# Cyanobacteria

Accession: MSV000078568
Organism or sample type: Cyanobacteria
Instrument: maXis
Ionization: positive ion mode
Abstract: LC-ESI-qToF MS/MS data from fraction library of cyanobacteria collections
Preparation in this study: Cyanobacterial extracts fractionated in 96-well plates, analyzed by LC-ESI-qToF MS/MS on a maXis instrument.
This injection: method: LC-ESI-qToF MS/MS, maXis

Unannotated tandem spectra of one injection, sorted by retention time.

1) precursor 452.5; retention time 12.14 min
181.0   7; 192.0   9; 226.2   7; 226.9   11; 245.9   7; 261.0   6; 297.3   7; 300.2   7; 323.9   7; 352.8   6; 381.3   9; 404.2   7; 414.3   6; 430.9   8; 449.3   8; 449.4   9; 450.2   6; 450.3   9; 450.5   6; 452.3   7; 452.5   100; 452.8   7

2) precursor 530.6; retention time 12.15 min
70.9   9; 106.0   8; 147.0   9; 159.0   24; 227.0   100; 229.0   8; 242.9   8; 243.9   7; 255.3   10; 302.7   9; 316.8   9; 326.0   9; 362.9   14; 430.9   15; 475.4   8; 482.9   10; 527.8   10; 528.5   8; 528.5   15; 528.8   11; 529.0   8; 530.5   80

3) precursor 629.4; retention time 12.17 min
159.0   11; 226.9   21; 227.0   6; 270.0   6; 362.9   5; 410.9   5; 421.9   6; 492.9   5; 493.1   8; 515.0   7; 544.8   6; 547.0   5; 556.9   7; 581.6   5; 592.4   5; 598.4   6; 609.7   5; 625.4   5; 625.6   13; 627.4   5; 629.1   6; 629.4   100

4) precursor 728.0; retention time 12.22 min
227.0   5; 685.4   100; 686.4   48; 687.4   14; 688.4   3; 728.0   4

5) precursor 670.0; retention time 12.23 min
159.0   11; 160.0   10; 227.0   100; 228.0   8; 231.1   11; 243.2   8; 264.9   8; 293.2   9; 294.9   18; 318.2   8; 362.9   21; 363.9   8; 395.9   10; 420.9   12; 430.9   16; 453.6   8; 498.9   10; 566.9   20; 634.9   18; 667.4   14; 669.7   14; 670.0   23

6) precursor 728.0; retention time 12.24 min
227.0   3; 685.4   100; 686.4   46; 687.4   15; 728.0   7

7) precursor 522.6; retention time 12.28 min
79.8   4; 91.0   5; 261.1   4; 268.3   4; 270.3   4; 320.9   4; 330.8   4; 334.4   4; 371.5   4; 388.3   3; 430.9   4; 480.5   4; 482.5   4; 485.3   4; 490.2   4; 519.3   7; 519.8   4; 520.3   5; 520.6   4; 521.1   4; 522.6   100; 522.7   4

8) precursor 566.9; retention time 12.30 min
85.7   5; 155.1   5; 159.0   27; 227.0   100; 254.3   8; 282.3   6; 284.3   5; 294.9   33; 362.9   69; 363.9   6; 364.9   7; 430.9   64; 431.9   14; 466.5   7; 498.9   8; 502.9   5; 520.6   6; 523.6   5; 525.4   6; 564.5   6; 564.6   14; 566.6   12

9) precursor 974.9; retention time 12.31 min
92.6   9; 159.0   23; 227.0   100; 308.9   11; 315.1   9; 362.9   53; 363.9   12; 430.9   20; 431.9   9; 498.9   10; 566.9   25; 591.2   9; 632.7   10; 634.9   10; 702.9   36; 703.9   19; 770.9   44; 838.8   23; 845.6   9; 906.8   9; 971.5   12; 974.6   10

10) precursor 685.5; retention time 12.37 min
146.1   1; 159.0   2; 200.9   1; 227.0   4; 242.9   1; 243.9   1; 273.1   1; 301.4   1; 311.9   1; 370.2   1; 379.9   1; 419.2   1; 430.9   1; 466.5   1; 601.2   1; 620.4   1; 655.3   1; 683.4   2; 685.4   100; 685.6   1; 685.6   1; 685.7   1

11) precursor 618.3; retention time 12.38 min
159.0   12; 227.0   30; 299.0   12; 315.1   96; 316.1   27; 317.1   33; 333.1   100; 334.1   19; 335.1   40; 343.1   12; 362.9   14; 430.9   11; 521.2   61; 522.2   33; 523.2   34; 524.2   17; 577.3   78; 578.3   35; 579.3   58; 580.3   13; 581.5   15; 615.6   14

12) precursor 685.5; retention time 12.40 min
157.8   1; 159.0   1; 213.8   1; 226.9   5; 294.9   1; 299.1   1; 299.3   1; 336.9   1; 348.1   1; 470.4   1; 498.9   2; 503.3   1; 504.9   1; 554.3   1; 578.9   1; 599.4   1; 665.5   2; 683.4   2; 683.7   2; 685.2   1; 685.4   100; 685.8   2

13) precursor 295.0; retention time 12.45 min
63.7   4; 91.0   5; 142.1   4; 145.8   4; 147.0   4; 159.0   100; 160.0   7; 160.1   12; 161.0   4; 173.4   5; 177.0   5; 184.8   5; 227.0   68; 229.0   6; 230.0   4; 255.3   4; 257.3   7; 292.2   5; 293.1   5; 293.2   12; 293.2   4; 295.1   5

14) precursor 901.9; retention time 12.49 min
133.0   8; 137.9   10; 159.0   18; 208.2   8; 218.9   9; 226.9   100; 362.9   26; 363.7   8; 430.9   27; 431.9   9; 467.4   9; 494.6   9; 498.9   19; 566.9   9; 626.8   12; 634.9   14; 692.4   9; 702.9   19; 770.9   20; 771.9   9; 800.8   9; 872.6   8

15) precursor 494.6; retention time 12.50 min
102.8   2; 146.7   2; 159.0   5; 181.0   2; 184.4   2; 208.8   2; 226.9   23; 240.3   2; 242.3   7; 294.9   3; 320.8   2; 362.9   7; 379.9   2; 403.3   2; 453.8   2; 457.3   2; 471.1   2; 491.4   2; 491.5   2; 492.5   3; 494.4   2; 494.6   100
